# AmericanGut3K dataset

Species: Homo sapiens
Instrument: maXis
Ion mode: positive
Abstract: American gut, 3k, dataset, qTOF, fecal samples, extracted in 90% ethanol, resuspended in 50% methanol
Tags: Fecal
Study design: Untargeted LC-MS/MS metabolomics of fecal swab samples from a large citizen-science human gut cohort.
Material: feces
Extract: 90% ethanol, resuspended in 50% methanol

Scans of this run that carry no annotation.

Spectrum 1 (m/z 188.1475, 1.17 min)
188.150:27 178.144:10 171.091:12 166.956:17 163.935:12 156.062:9 145.137:45 142.000:13 132.118:9 131.119:79 129.110:10 128.964:10 128.106:57 127.124:6 124.959:8 117.070:10 114.093:100 114.054:13 87.064:14

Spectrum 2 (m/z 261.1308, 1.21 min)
261.131:100 254.893:7 243.138:8 232.080:10 231.033:6 227.124:8 216.125:10 206.067:8 202.032:13 201.136:6 161.041:6 143.004:9 132.105:30 124.076:11 84.077:8 84.050:10

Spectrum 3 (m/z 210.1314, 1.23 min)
205.039:100 199.934:56 198.140:98 191.059:32 182.102:58 175.104:66 161.046:48 149.107:58 147.047:52 124.952:52 121.077:36

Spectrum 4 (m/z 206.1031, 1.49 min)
189.073:7 188.072:100 170.064:5 159.094:6 147.066:4 146.061:44 144.082:12 143.073:6 132.081:9 118.067:15 117.061:4

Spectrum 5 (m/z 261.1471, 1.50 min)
259.150:12 245.130:32 244.126:58 243.130:21 234.070:14 232.089:17 220.965:15 211.025:28 205.943:14 199.171:18 198.117:26 193.978:13 188.074:19 187.919:18 174.009:24 170.118:19 169.132:14 144.000:17 133.968:13 133.097:21 132.102:100 130.050:15 114.062:15 87.101:16 86.096:30 75.047:21

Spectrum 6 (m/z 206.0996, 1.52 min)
189.074:12 188.072:100 170.061:7 147.067:9 146.062:51 144.081:11 143.075:3 142.068:5 132.084:3 118.067:7

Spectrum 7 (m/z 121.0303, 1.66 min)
121.029:100 93.060:10 83.088:11 78.986:5

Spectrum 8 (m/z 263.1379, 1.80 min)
263.136:49 261.131:100 246.194:3 242.038:3 230.149:3 213.037:4 210.924:3 134.927:4

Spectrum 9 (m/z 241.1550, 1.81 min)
241.158:15 239.148:5 223.168:7 223.114:5 219.026:8 217.129:5 196.129:6 195.125:6 195.001:6 194.138:5 177.115:15 175.971:5 174.025:9 174.009:6 166.090:7 154.943:6 152.104:5 151.065:8 143.068:8 142.032:5 139.051:9 134.092:23 133.089:24 108.078:7 91.068:15 90.064:68 89.062:100 84.078:8

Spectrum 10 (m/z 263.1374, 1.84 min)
263.137:27 261.130:100

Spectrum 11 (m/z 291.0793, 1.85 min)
291.082:100 289.089:74 281.898:4 274.131:11 272.226:4 267.058:5 250.100:5 249.046:5 244.159:9 241.052:6 239.081:8 233.080:9 229.110:9 226.099:6 221.068:19 209.988:5 208.016:6 207.055:10 195.057:16 195.010:7 190.953:7 189.126:5 184.032:8 183.062:10 177.044:5 175.026:4 161.093:5 161.024:8 153.089:8 151.031:8 149.133:5 145.020:9 144.062:6 132.072:8 116.079:8

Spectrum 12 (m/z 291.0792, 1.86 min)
291.081:100 289.091:43 272.119:5 266.087:7 263.088:4 262.044:4 259.048:8 255.057:5 247.050:5 233.088:9 232.094:5 227.202:4 221.072:7 205.015:7 203.057:8 181.037:5 179.004:6 162.018:8 159.078:7 157.101:4 156.099:8 143.121:6 134.983:8 131.054:6 126.066:6 115.011:6 97.028:8

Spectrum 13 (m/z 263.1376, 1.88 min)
263.137:32 261.132:100 175.102:3 75.055:3

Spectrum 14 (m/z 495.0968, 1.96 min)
493.085:8 434.021:5 418.070:6 415.221:6 409.696:5 393.140:9 392.018:7 390.953:7 362.069:7 361.059:100 357.154:7 351.214:7 343.170:8 343.056:21 328.097:7 315.182:6 292.989:7 286.928:6 285.118:6 247.044:5 245.036:25 227.189:5 227.034:13 221.032:5 216.065:5 215.765:8 213.005:7 209.016:7 203.072:8 199.076:7 191.070:7 190.989:5 183.035:5 179.002:6 165.056:6 165.024:9

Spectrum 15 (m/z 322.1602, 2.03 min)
322.161:31 320.132:12 315.205:13 315.167:11 314.669:8 305.151:11 304.146:30 303.141:100 289.097:10 278.140:9 265.270:11 265.010:8 261.125:10 260.097:6 252.996:10 246.011:13 229.105:12 223.141:12 221.038:9 215.147:17 213.163:7 195.084:11 193.089:10 191.115:10 182.077:17 167.080:8 146.075:10 138.050:14

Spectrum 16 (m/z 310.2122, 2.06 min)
310.211:100 306.121:8 292.190:7 292.097:5 292.030:9 290.089:6 259.156:10 254.139:6 248.890:8 243.050:7 238.120:9 238.049:6 236.125:8 236.023:8 211.144:7 204.125:9 198.134:4 197.134:5 197.093:5 194.088:10 192.103:7 181.097:4 162.028:6 160.094:6 155.886:7 155.084:9 153.088:9 147.064:6 146.061:5 133.103:8 121.066:7 115.097:7 111.091:8

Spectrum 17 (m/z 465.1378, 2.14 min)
465.138:100 462.212:5 460.188:4 454.127:5 436.180:5 427.985:5 400.191:8 398.199:5 381.119:4 378.101:6 338.130:4 331.169:5 327.127:6 321.094:4 308.194:4 306.144:5 283.174:11 283.022:5 273.079:9 269.121:5 269.036:4 261.009:4 259.109:4 246.922:4 239.093:8 231.092:6 220.082:5 203.959:4 197.124:5 179.036:5 143.034:6 141.107:7 134.097:4 121.102:5 97.064:5 89.059:5

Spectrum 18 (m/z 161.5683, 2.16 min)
158.987:5 148.057:48 147.053:5 145.018:7 144.070:6 140.053:7 139.053:100 139.018:6 137.014:10 135.050:7 132.969:7 126.044:17 122.044:14 120.004:7 100.995:6 98.975:7

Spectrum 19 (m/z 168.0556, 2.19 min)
168.057:100 162.007:2 159.028:2 155.119:4 155.020:1 151.096:3 148.162:3 148.059:13 139.055:15 135.049:3 133.053:2 131.029:2 126.091:2 126.042:4 123.071:3 121.022:2 119.002:4 117.040:4 113.038:5 100.988:2 91.023:2 89.063:2 88.965:2 84.958:2

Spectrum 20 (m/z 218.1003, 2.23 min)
213.069:9 212.155:13 208.120:8 208.072:8 207.057:29 199.093:7 195.140:10 195.065:10 195.032:9 189.107:11 189.045:28 179.065:12 171.093:11 171.031:7 170.071:85 169.089:7 161.064:100 161.016:8 153.013:17 152.991:8 152.060:13 149.023:8 144.044:7 142.996:7 135.004:17 131.091:7 128.990:12 122.044:28 120.983:8 115.076:20 114.094:6 113.036:21 110.980:11 102.969:14 97.067:14 84.959:13

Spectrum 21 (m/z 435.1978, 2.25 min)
435.198:100 428.803:7 419.159:6 417.182:4 410.175:5 401.704:6 372.131:5 370.090:5 369.064:5 349.180:4 339.136:25 322.135:11 321.807:4 321.129:24 304.122:5 303.111:9 262.102:5 261.095:6 248.131:8 247.122:17 241.081:7 225.065:10 219.133:4 207.058:7 197.072:4 197.016:5 190.050:5 189.043:10 181.057:4 180.069:6 179.050:6 177.114:5 166.791:6 161.050:5 153.036:17 109.005:10

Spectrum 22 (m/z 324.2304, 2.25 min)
324.230:100 322.213:2 322.174:5 321.147:2 312.997:3 306.150:5 300.078:4 295.112:3 289.137:7 276.105:5 266.106:4 257.068:4 254.235:4 235.976:3 235.025:3 229.038:3 227.129:3 224.180:5 211.146:30 211.121:2 207.111:7 201.022:4 165.001:4 149.010:3 145.024:3 143.077:3 135.041:4 133.091:5 124.089:3 113.054:4 88.075:4 79.023:3

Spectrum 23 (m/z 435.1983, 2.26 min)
435.199:100 433.671:6 433.243:5 419.188:4 418.201:5 417.185:9 390.175:5 377.066:7 368.773:4 339.137:14 321.118:22 312.109:4 303.115:10 283.174:4 275.141:4 271.998:5 269.173:3 259.084:3 241.085:4 229.152:4 225.072:4 223.042:4 220.040:4 201.125:3 201.077:4 181.088:3 180.067:3 171.032:6 161.044:4 156.066:4 154.039:4 153.036:6 152.977:5 150.094:4 125.004:4 109.006:18

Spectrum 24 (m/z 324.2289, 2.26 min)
324.230:100 322.652:5 322.268:4 316.664:5 315.162:7 306.127:5 303.040:5 297.209:4 291.299:6 285.301:5 284.122:6 267.163:4 258.109:9 247.067:7 229.040:3 227.128:16 225.027:6 223.071:6 220.130:4 212.141:5 211.147:19 209.104:5 207.057:5 199.148:5 194.113:4 170.973:5 166.034:7 156.069:4 144.029:7 135.092:5 131.002:7 129.058:7 128.080:7 127.085:8 120.074:4 120.011:7

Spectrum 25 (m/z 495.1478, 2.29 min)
495.146:100 493.268:5 493.176:5 479.184:6 477.092:9 476.270:6 466.028:5 457.123:7 447.280:7 431.219:7 422.953:6 393.115:6 381.218:5 375.203:13 359.202:5 339.008:6 334.129:7 311.083:7 303.143:5 293.110:6 273.151:5 272.083:5 261.084:5 260.115:6 222.074:6 211.116:6 203.037:5 198.127:5 187.039:5 182.126:5 179.112:7 149.100:7 135.121:7 115.078:7 108.088:6 79.058:6

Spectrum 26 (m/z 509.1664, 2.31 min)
509.159:100 507.300:6 493.147:9 493.101:8 467.207:7 459.185:6 446.072:9 444.141:8 439.000:10 415.189:6 408.210:6 394.166:7 394.135:11 387.999:7 351.192:12 348.123:6 329.113:7 327.204:24 323.882:9 319.958:9 312.156:7 287.152:11 276.105:6 272.033:11 252.026:7 237.082:7 225.134:10 225.075:6 195.062:8 191.110:7 157.095:7 156.079:6 138.056:6 136.080:10 135.096:6 113.063:7

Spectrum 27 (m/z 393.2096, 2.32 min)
393.208:100 391.245:14 391.182:13 391.125:16 375.119:12 368.141:5 354.134:6 338.171:8 336.104:8 326.011:8 324.248:11 320.200:9 319.049:7 315.148:7 313.162:10 304.102:12 301.154:7 293.201:9 281.032:11 266.989:9 264.168:9 257.142:10 251.029:5 248.124:8 247.974:8 239.107:5 232.087:7 227.175:11 223.106:9 190.055:8 175.054:8 161.040:8 155.075:8 152.072:7 136.103:10 98.976:8

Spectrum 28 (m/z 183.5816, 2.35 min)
181.041:16 164.130:3 164.029:4 163.029:7 162.069:3 161.066:100 160.056:4 159.967:5 157.017:3 152.061:7 148.060:18 145.013:8 139.053:33 138.063:3 135.053:7 135.031:5 127.028:4 126.048:7 117.038:3 105.866:6 101.093:5 100.994:4

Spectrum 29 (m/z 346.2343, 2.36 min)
344.230:6 329.208:5 328.206:27 327.202:100 283.176:3 239.150:3 221.140:4 177.113:17 134.090:3 133.087:36 89.061:28

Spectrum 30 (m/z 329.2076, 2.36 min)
329.208:3 327.202:93 283.175:7 239.149:6 221.139:8 178.117:6 177.113:40 134.091:11 133.087:100 90.064:5 89.061:94 87.046:3

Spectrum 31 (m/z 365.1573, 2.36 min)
365.159:24 363.163:100 305.158:17

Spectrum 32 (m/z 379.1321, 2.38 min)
379.131:100 377.144:13 377.083:3 337.093:7 335.165:5 323.063:3 321.122:8 319.146:11 311.080:4 307.116:3 292.118:4 292.059:4 291.121:3 279.139:4 278.094:4 277.095:8 251.081:11 247.047:4 233.065:8 230.996:4 227.041:5 224.112:3 215.033:3 207.055:7 201.122:3 200.141:5 189.056:3 177.046:6 163.032:4 155.054:3 145.019:7 142.058:5 132.103:4 122.094:3 119.004:3 89.063:4

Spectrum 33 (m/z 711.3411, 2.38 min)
708.205:3 686.416:3 557.182:4 523.174:3 521.143:3 512.162:4 509.147:4 505.084:4 492.680:3 459.213:3 387.155:11 386.145:16 385.147:100 368.689:4 363.157:3 357.126:4 351.193:4 349.187:5 346.887:4 316.966:3 283.111:4 280.167:3 173.129:5

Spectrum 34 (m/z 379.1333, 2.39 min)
379.133:90 377.144:100 377.075:4 377.018:3 321.386:4 321.121:9 319.140:21 315.112:4 311.137:4 291.112:4 277.100:7 275.115:3 272.250:4 271.116:4 257.080:3 233.068:5 215.140:5 207.058:6 203.040:3 189.050:4 157.032:3 156.071:3 146.079:3 143.088:4

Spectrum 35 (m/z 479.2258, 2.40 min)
479.230:100 477.686:8 462.133:6 461.212:7 458.224:6 436.119:6 433.124:6 424.066:8 423.227:5 409.056:6 359.016:15 352.096:6 350.072:6 342.012:7 327.200:6 310.167:6 306.115:6 303.141:14 243.113:6 242.957:7 229.090:6 229.020:6 215.055:6 211.907:6 201.110:6 197.059:9 173.086:5 158.100:5 153.031:11 148.068:7 133.089:5 124.998:7 121.102:5 109.005:14 101.062:6 89.063:14

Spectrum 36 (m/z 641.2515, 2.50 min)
373.234:4 372.230:20 371.228:100 271.033:16 177.114:9 156.013:12 134.089:3 133.087:26 89.060:20

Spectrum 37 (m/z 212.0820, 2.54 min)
212.081:100 207.055:6 203.094:6 195.133:10 193.083:4 191.065:5 190.070:5 187.039:8 183.081:68 182.060:9 181.062:9 168.057:6 162.010:7 161.065:52 152.067:9 151.113:11 148.056:7 147.041:7 139.054:4 133.019:6 126.048:7 124.077:4 117.070:6 110.953:5 107.085:5

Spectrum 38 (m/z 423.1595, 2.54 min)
423.156:56 421.169:100 381.113:3 364.168:4 363.167:13 335.142:5 247.106:3 221.067:4 214.108:3 136.077:3

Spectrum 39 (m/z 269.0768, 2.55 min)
196.038:5 195.050:21 186.046:27 184.055:3 177.023:7 164.050:4 163.043:4 156.012:100 149.053:6 141.051:3 136.042:4 130.030:14 125.041:3 121.067:4 121.024:25 116.027:9 108.046:7 107.028:11 106.073:4 105.073:16 103.059:3 92.051:7

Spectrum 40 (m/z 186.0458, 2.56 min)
186.043:6 181.126:5 178.022:6 177.022:18 175.075:6 173.056:7 172.042:8 171.105:8 164.051:26 164.007:6 163.941:7 163.107:5 163.040:5 163.003:10 162.011:5 155.053:11 144.995:7 142.056:7 140.029:6 139.098:5 139.034:24 130.029:98 127.092:5 123.075:4 121.103:4 121.024:100 119.049:4 116.032:19 114.156:4 111.084:6 107.027:41 105.075:7 105.042:4 104.063:6 89.018:10 85.067:7
